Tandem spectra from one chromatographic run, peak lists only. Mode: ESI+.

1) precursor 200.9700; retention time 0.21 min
84.960 44
116.988 48
134.999 257
153.009 105
162.994 240
172.978 118
190.988 999
191.989 140
200.973 210

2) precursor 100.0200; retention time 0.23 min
58.998 550
77.008 379
82.014 999
83.014 55
95.019 55

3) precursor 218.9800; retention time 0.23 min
84.081 11
84.960 29
116.988 9
134.999 25
153.009 9
162.993 30
172.027 9
172.978 28
182.961 10
190.988 187
191.990 20
200.973 140
201.973 17
218.984 999

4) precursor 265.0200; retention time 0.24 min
122.071 813
144.048 196
190.988 112
200.973 151
218.984 999
219.985 132
241.999 82

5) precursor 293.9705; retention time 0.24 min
84.081 157
130.086 48
161.995 234
184.012 59
231.028 102
242.960 525
243.961 73
249.039 224
252.943 62
270.955 999
271.956 121
277.033 55
277.070 42
293.970 43

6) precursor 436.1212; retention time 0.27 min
53.005 12
72.081 26
84.081 20
122.956 15
169.097 25
201.070 14
206.006 14
341.980 14
436.122 999

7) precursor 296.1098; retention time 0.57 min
122.071 71
123.079 371
137.095 126
225.197 57
232.928 333
250.938 75
296.110 999

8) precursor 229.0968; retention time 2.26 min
183.092 901
229.097 999

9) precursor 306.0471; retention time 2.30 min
79.875 56
115.932 58
258.044 126
262.282 56
263.043 62
291.024 122
306.048 999

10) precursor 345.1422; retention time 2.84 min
59.957 32
95.959 38
117.968 36
204.062 376
207.049 58
267.123 45
345.142 999

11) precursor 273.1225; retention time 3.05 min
60.002 54
84.081 681
108.035 66
148.076 349
162.056 260
168.199 61
232.928 89
273.123 999

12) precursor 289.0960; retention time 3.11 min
90.976 613
145.084 55
164.071 93
168.926 47
180.196 53
220.935 68
237.907 58
242.121 300
289.096 999

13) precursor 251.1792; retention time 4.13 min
56.895 64
81.070 65
89.059 92
114.840 67
143.086 107
159.117 81
197.132 77
209.132 323
251.182 999

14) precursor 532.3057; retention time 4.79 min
56.949 23
58.951 21
445.228 115
463.236 410
464.243 96
468.396 27
532.304 999

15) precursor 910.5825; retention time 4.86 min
429.260 420
504.312 999
505.316 152

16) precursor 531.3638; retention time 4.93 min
65.953 32
445.228 155
463.237 416
531.370 999

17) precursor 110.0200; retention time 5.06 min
67.055 107
77.999 118
87.004 999
88.004 103
96.009 124
97.010 56

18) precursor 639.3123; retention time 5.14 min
212.066 260
224.066 999
225.070 107
313.152 114
315.167 41
335.133 681
336.137 125
337.149 204
347.135 199

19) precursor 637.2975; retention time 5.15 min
140.069 57
210.050 59
212.065 61
224.066 905
243.048 49
313.152 237
335.134 999
336.138 66
347.134 162

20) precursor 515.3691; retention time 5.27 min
52.068 34
171.138 335
172.141 60
185.867 42
307.188 50
314.986 48
423.369 48
431.314 57
515.374 999

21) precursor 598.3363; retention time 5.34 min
162.055 999
180.101 72
190.050 373
208.061 632

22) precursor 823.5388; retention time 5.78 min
56.948 64
165.973 59
186.898 62
239.249 78
317.167 62
390.938 63
413.238 354
431.247 544
436.429 67
449.256 999
450.264 80
566.684 70

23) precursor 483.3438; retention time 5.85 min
167.130 64
370.173 75
443.276 116
483.348 999

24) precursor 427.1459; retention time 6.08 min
54.973 41
77.083 42
81.070 56
85.005 43
85.033 43
110.116 46
250.221 58
273.778 49
296.297 67
359.159 999
385.271 205
386.275 62

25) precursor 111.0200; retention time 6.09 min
77.999 76
87.004 639
88.004 999
89.002 156
97.009 586
98.007 98

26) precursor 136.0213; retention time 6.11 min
60.017 21
78.899 28
79.055 34
91.054 47
93.070 20
94.065 39
95.086 32
107.086 24
109.065 27
132.945 23
136.022 999

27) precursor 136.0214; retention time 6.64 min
67.093 21
79.054 23
81.070 29
91.054 36
93.070 37
107.086 58
118.021 22
136.022 999

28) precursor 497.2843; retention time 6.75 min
56.999 45
90.977 999
179.024 60
338.113 56
415.207 62
429.298 779
430.301 106
433.263 134
451.273 103
456.660 62

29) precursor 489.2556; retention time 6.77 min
51.257 54
51.731 55
54.128 61
56.602 53
60.774 58
67.574 67
90.977 311
190.250 69
199.641 85
202.743 91
421.268 999
489.257 106

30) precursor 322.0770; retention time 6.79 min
281.050 115
283.030 123
299.061 999
300.062 140

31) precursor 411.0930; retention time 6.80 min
76.031 31
80.016 38
80.948 39
93.071 38
149.097 327
188.219 37
228.750 40
275.934 42
310.140 41
316.852 41
411.094 999

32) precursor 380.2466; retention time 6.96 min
68.052 55
88.866 75
118.946 67
189.006 77
321.209 527
339.184 134
339.220 999
340.225 81
357.231 572

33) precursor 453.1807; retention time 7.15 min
62.982 223
115.964 61
125.088 60
197.240 55
291.314 63
317.207 999
334.939 56

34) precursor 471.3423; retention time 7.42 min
51.928 51
71.004 46
93.951 51
188.967 63
197.950 63
321.277 107
471.344 999

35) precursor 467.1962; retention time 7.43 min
62.982 231
64.978 43
274.868 45
331.222 999
332.226 177
456.270 53

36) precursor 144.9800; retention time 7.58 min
62.929 177
103.955 128
121.966 999
144.982 61

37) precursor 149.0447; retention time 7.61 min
80.948 386
93.070 461
107.086 999
121.028 497
121.101 610
126.056 415

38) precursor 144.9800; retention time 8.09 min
62.929 188
103.955 132
121.966 999
144.982 65

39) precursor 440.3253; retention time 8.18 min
90.977 16
158.034 240
160.050 16
199.072 37
228.061 10
305.281 91
440.326 999

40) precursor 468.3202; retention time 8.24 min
89.102 30
172.049 46
197.811 37
319.261 150
468.320 999

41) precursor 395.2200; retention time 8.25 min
116.972 290
116.985 117
131.000 98
145.016 75
158.996 193
167.037 83
170.995 93
173.011 444
174.990 538
177.006 225
181.052 70
185.011 75
187.027 85
189.006 492
191.021 76
199.027 83
209.082 107
313.165 449
331.178 999
349.189 262
367.199 110
379.459 65

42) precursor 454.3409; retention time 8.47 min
172.049 162
213.088 37
305.281 110
344.726 9
415.458 9
454.341 999

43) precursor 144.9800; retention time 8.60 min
62.929 188
103.955 125
121.966 999
144.982 52

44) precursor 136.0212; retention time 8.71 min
109.076 55
136.021 999

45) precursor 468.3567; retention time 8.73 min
63.915 16
90.977 16
184.890 17
186.065 157
305.280 120
468.357 999

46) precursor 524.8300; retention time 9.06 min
54.046 42
54.065 40
184.889 999
225.190 51
252.876 582
320.864 189
450.438 58

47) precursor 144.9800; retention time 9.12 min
62.929 192
103.955 123
121.966 999
144.982 59

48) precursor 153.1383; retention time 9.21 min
88.005 123
89.002 280
98.007 185
100.014 56
101.011 39
112.018 35
115.965 31
117.959 50
128.877 22
130.937 25
135.970 33
153.138 999

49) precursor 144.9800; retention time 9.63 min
62.929 194
103.955 126
121.966 999
144.982 61

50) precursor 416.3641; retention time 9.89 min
58.058 68
64.981 69
93.960 65
96.127 69
148.943 85
150.067 103
150.909 80
151.075 999
191.106 137
416.366 647

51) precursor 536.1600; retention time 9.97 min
73.047 105
91.057 201
149.045 168
167.055 408
223.063 50
225.042 58
239.095 80
281.051 121
283.031 44
299.061 999
300.062 95
344.976 129
359.029 77
415.037 76

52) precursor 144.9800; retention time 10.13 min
62.929 187
103.956 133
121.966 999
144.982 61

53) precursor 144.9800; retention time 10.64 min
62.929 190
103.956 130
121.966 999
144.982 59

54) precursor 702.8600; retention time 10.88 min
78.909 41
90.977 466
158.964 506
226.951 999
436.699 47
440.375 48
548.574 52

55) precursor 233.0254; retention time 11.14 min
77.960 46
87.977 452
104.008 999
105.004 76
147.014 191
196.179 59
230.156 68

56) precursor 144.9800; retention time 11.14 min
62.929 183
103.955 133
121.966 999
144.982 65

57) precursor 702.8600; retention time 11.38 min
54.904 47
90.977 555
92.870 52
97.121 49
119.870 60
158.964 633
226.952 999
502.786 53
551.044 55
605.499 58

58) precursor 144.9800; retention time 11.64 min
62.929 188
103.955 133
121.966 999
144.982 66

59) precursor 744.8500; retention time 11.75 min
64.978 449
90.977 60
200.952 999
336.927 205

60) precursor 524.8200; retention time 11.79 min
184.889 999
185.889 77
252.876 719
320.863 325

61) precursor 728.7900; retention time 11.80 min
133.147 71
184.888 739
252.876 999
320.864 730
388.850 233
456.842 97
474.516 84
676.476 71

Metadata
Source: Rattus norvegicus
Mass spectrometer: Q Exactive
Preparation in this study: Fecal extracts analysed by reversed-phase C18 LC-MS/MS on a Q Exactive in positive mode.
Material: feces
Treatment: control diet
Study: ONR Primary - Rat - fecal
MassIVE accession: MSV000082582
